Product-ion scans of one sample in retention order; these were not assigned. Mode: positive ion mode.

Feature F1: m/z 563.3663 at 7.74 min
medium (5-30%): m/z 239.086	76.942
tall (30-100%): m/z 563.370	561.405	542.035	523.392	503.324	451.226	298.102	105.066

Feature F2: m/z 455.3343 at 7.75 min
medium (5-30%): m/z 374.025	345.185	276.714	226.186	183.045
tall (30-100%): m/z 455.330	376.188	230.194	211.945	148.091

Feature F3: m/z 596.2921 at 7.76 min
medium (5-30%): m/z 593.378	593.303	582.738	497.276	423.205	311.304	238.044	197.987	166.135
tall (30-100%): m/z 596.293

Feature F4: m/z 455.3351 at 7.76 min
medium (5-30%): m/z 434.266	422.317	396.981	271.002	192.020	186.087	177.167	161.980	133.105
tall (30-100%): m/z 455.337

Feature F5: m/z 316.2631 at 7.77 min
tall (30-100%): m/z 316.264	301.242	300.245	286.226	263.064	262.058	229.144	135.082	121.064	107.050

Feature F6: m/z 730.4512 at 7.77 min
tall (30-100%): m/z 730.441	728.498	727.989	721.969	570.052	554.342	388.278	342.310	174.125	161.117

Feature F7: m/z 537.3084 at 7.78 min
medium (5-30%): m/z 497.287	363.777	307.104	275.804	268.035	264.754	251.801	236.126	134.983
tall (30-100%): m/z 537.313

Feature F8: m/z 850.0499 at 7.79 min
medium (5-30%): m/z 810.019	808.111	807.755	537.333	471.994	374.033	318.878	300.059
tall (30-100%): m/z 809.002	808.001

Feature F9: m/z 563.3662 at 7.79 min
medium (5-30%): m/z 451.036	242.155
tall (30-100%): m/z 563.359	561.390	391.206	201.119	197.079	151.074	147.111	133.064

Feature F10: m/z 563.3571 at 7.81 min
medium (5-30%): m/z 561.395	451.225	272.742	180.074	151.073
tall (30-100%): m/z 563.361	560.386	503.330	197.083	179.070

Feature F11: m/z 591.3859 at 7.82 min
medium (5-30%): m/z 589.358	480.260	331.109	247.743	207.942	179.183	107.965
tall (30-100%): m/z 591.380	589.431	479.257

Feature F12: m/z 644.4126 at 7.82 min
medium (5-30%): m/z 586.426	585.376	532.294	472.269	228.136	216.135	187.148
tall (30-100%): m/z 644.410	642.425	584.394

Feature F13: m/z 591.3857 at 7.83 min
medium (5-30%): m/z 401.252	329.247	202.131	194.172	127.034
tall (30-100%): m/z 591.382	589.546	589.423	588.413	479.256

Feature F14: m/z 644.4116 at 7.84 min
medium (5-30%): m/z 644.406	586.407	532.289	477.315	280.152	262.138	223.096	206.152	147.082
tall (30-100%): m/z 642.420

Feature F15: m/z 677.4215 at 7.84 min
medium (5-30%): m/z 675.439	664.480	618.415	586.854	506.283	505.271	393.286	305.164
tall (30-100%): m/z 677.424	617.397

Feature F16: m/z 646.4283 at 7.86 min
medium (5-30%): m/z 587.401	223.095	216.137
tall (30-100%): m/z 646.429	644.418	586.403	474.271	280.153	262.145	244.134

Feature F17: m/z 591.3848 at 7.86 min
medium (5-30%): m/z 589.416	564.544	520.280	479.263	461.242	350.139	280.204	278.810	229.162
tall (30-100%): m/z 591.384

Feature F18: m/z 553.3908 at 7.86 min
medium (5-30%): m/z 339.935	208.132	207.128	201.009	176.143	149.102
tall (30-100%): m/z 550.316	515.330	313.182	234.112

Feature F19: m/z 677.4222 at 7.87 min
medium (5-30%): m/z 675.451	674.440	635.538	618.399	611.524	505.269	456.214	237.106
tall (30-100%): m/z 677.429	617.401

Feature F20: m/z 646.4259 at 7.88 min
tall (30-100%): m/z 646.426	586.409	526.355	475.302	474.282	414.269	280.154	262.161	262.140	133.067

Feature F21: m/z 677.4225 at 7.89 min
tall (30-100%): m/z 677.426	675.473	674.441	506.302	492.204	372.242	371.244	232.998	153.056	125.063

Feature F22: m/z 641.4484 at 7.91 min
medium (5-30%): m/z 639.910	639.505	365.196	351.376	311.290	258.129	183.102
tall (30-100%): m/z 477.319	318.192	317.183

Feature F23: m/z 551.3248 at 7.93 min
medium (5-30%): m/z 548.524	435.685	391.283	380.233	298.348	193.014	97.086	96.081	95.013
tall (30-100%): m/z 551.330

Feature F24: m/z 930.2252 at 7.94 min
medium (5-30%): m/z 670.465	553.349	537.400	454.233	299.051	225.065	208.203	148.066	108.091
tall (30-100%): m/z 930.224

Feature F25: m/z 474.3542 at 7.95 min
medium (5-30%): m/z 405.293	363.228	362.268	251.103	249.066	102.099
tall (30-100%): m/z 474.352	362.230	361.190	305.123

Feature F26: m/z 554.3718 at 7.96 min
medium (5-30%): m/z 552.349	551.328	514.413	443.291	403.165	333.158	290.036	242.744	96.014
tall (30-100%): m/z 554.367

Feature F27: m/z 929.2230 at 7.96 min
medium (5-30%): m/z 489.277	429.074	427.305	357.057	341.020	285.005	223.063	149.054
tall (30-100%): m/z 929.219	299.064

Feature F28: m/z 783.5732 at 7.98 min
short (0-5%): m/z 415.264	393.225	281.170	189.014
medium (5-30%): m/z 414.269	395.304	394.300	301.141
tall (30-100%): m/z 413.265	393.297

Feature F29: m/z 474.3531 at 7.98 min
medium (5-30%): m/z 474.358	472.338	365.191	325.193	306.135
tall (30-100%): m/z 361.189	305.128	249.067	171.064	153.055

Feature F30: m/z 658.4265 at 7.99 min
medium (5-30%): m/z 599.405	374.158	310.162
tall (30-100%): m/z 658.426	598.407	486.282	292.156	274.144	246.148	228.139

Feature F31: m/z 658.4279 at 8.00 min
medium (5-30%): m/z 656.461	598.405	546.308	374.158	310.167	246.147	219.136
tall (30-100%): m/z 658.428	486.285	292.153

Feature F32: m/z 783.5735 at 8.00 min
medium (5-30%): m/z 781.525	393.288	374.908	313.119	301.141	189.016
tall (30-100%): m/z 414.270	413.268	392.281	391.280

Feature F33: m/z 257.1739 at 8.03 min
tall (30-100%): m/z 255.182	225.148	185.115	184.116	183.097	182.099	173.103	171.109	168.096	127.052

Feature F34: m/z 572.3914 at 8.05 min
medium (5-30%): m/z 512.366	347.179	291.115	249.133
tall (30-100%): m/z 572.390	460.258	400.245	248.130	235.047	114.092

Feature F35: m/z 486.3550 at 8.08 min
medium (5-30%): m/z 484.288	483.292	466.454	375.234	350.999	265.059	262.103	261.061
tall (30-100%): m/z 486.354	374.228

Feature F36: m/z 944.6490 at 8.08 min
medium (5-30%): m/z 485.384	484.287	483.286	229.168	227.067
tall (30-100%): m/z 487.359	486.356	482.286	481.281	374.226

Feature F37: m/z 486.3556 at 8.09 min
medium (5-30%): m/z 377.196	375.235	368.163	353.779	317.128	261.059	234.227	109.107
tall (30-100%): m/z 486.356	374.227

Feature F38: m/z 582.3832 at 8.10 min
tall (30-100%): m/z 579.378	542.364	250.142	242.852	216.094	139.081	133.089	124.088	123.090	122.097

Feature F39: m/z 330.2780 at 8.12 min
medium (5-30%): m/z 315.251	300.234	259.187	246.178	240.267	233.959	230.160	185.123
tall (30-100%): m/z 330.278	314.248

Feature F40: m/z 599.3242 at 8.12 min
medium (5-30%): m/z 363.284	268.965	242.914	124.105	110.114
tall (30-100%): m/z 599.323	311.295	207.128	184.884	149.132

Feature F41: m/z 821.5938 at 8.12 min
medium (5-30%): m/z 596.366	446.970	430.161	383.247	339.165	338.755	307.976	271.160	226.947
tall (30-100%): m/z 821.600

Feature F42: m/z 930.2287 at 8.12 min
medium (5-30%): m/z 642.399	474.254	356.063	355.065	345.995	300.068	299.064	281.058	226.960
tall (30-100%): m/z 930.222

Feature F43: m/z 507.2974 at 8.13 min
medium (5-30%): m/z 439.324	429.088	350.176	325.171	191.910	125.127	109.103
tall (30-100%): m/z 507.300	505.328	251.160

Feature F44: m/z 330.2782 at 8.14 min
medium (5-30%): m/z 328.146	315.251	240.265	230.149	228.126	174.090	134.097	125.125
tall (30-100%): m/z 330.276	314.248

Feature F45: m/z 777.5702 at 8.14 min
medium (5-30%): m/z 738.740	724.811	634.434	630.324	531.356	439.318	379.736	321.710	283.271
tall (30-100%): m/z 777.567

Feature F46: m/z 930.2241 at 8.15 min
medium (5-30%): m/z 357.058	356.077	355.067	341.016	301.060	299.067	268.991	223.066	149.045
tall (30-100%): m/z 930.231

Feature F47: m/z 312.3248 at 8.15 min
medium (5-30%): m/z 240.180	227.034	185.122	121.102	116.104	102.093
tall (30-100%): m/z 312.328	200.206	184.108	132.083

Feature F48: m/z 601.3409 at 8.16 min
medium (5-30%): m/z 599.506	598.399	594.346	530.421	489.369	339.172	235.118	195.091	193.050
tall (30-100%): m/z 601.341

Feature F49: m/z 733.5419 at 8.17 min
medium (5-30%): m/z 731.503	730.447	729.809	643.505	497.273	483.325	385.232	345.210	107.975
tall (30-100%): m/z 733.541

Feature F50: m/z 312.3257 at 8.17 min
tall (30-100%): m/z 293.174	269.190	202.038	198.124	196.107	184.112	171.104	161.988	132.085	47.954

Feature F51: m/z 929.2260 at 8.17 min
medium (5-30%): m/z 925.613	359.026	355.075	300.063	286.006	281.058	266.997	239.089
tall (30-100%): m/z 929.221	357.070

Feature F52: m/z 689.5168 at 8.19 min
short (0-5%): m/z 687.783	686.437	285.022	216.917	174.110	149.044
medium (5-30%): m/z 621.417	574.523	107.967
tall (30-100%): m/z 689.515

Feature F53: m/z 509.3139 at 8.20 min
medium (5-30%): m/z 507.367	507.279	428.355	421.221	356.202	318.818	213.161	185.897	129.987
tall (30-100%): m/z 509.315

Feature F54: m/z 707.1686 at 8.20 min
medium (5-30%): m/z 705.497	705.445	377.912	356.061	355.070	301.067	233.193	227.040	211.004
tall (30-100%): m/z 707.167

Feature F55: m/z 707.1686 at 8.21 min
medium (5-30%): m/z 702.518	694.150	357.068	356.075	355.067	342.025	250.262	232.109	225.046
tall (30-100%): m/z 707.165

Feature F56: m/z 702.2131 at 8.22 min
tall (30-100%): m/z 359.034	356.068	355.071	299.062	285.007	281.052	267.003	225.041	223.062	147.067

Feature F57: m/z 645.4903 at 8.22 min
medium (5-30%): m/z 643.466	641.552	628.777	509.671	216.924	198.974	158.957	147.116	117.086
tall (30-100%): m/z 645.490

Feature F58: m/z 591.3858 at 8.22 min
medium (5-30%): m/z 588.518	479.248	452.275	450.334	256.261	249.165	171.067	158.957
tall (30-100%): m/z 591.381	589.422

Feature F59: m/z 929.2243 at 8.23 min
medium (5-30%): m/z 372.097	358.071	357.068	301.062	300.062	299.061	285.008	225.047
tall (30-100%): m/z 929.225	355.066

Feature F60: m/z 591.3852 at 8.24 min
medium (5-30%): m/z 589.438	589.400	548.402	544.391	481.269	423.184	48.037
tall (30-100%): m/z 591.385	513.240	213.077

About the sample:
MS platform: maXis
Extract: methanol
Dose: 10 µM
Run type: standard
Study: NIH Pharmacologically Active Library
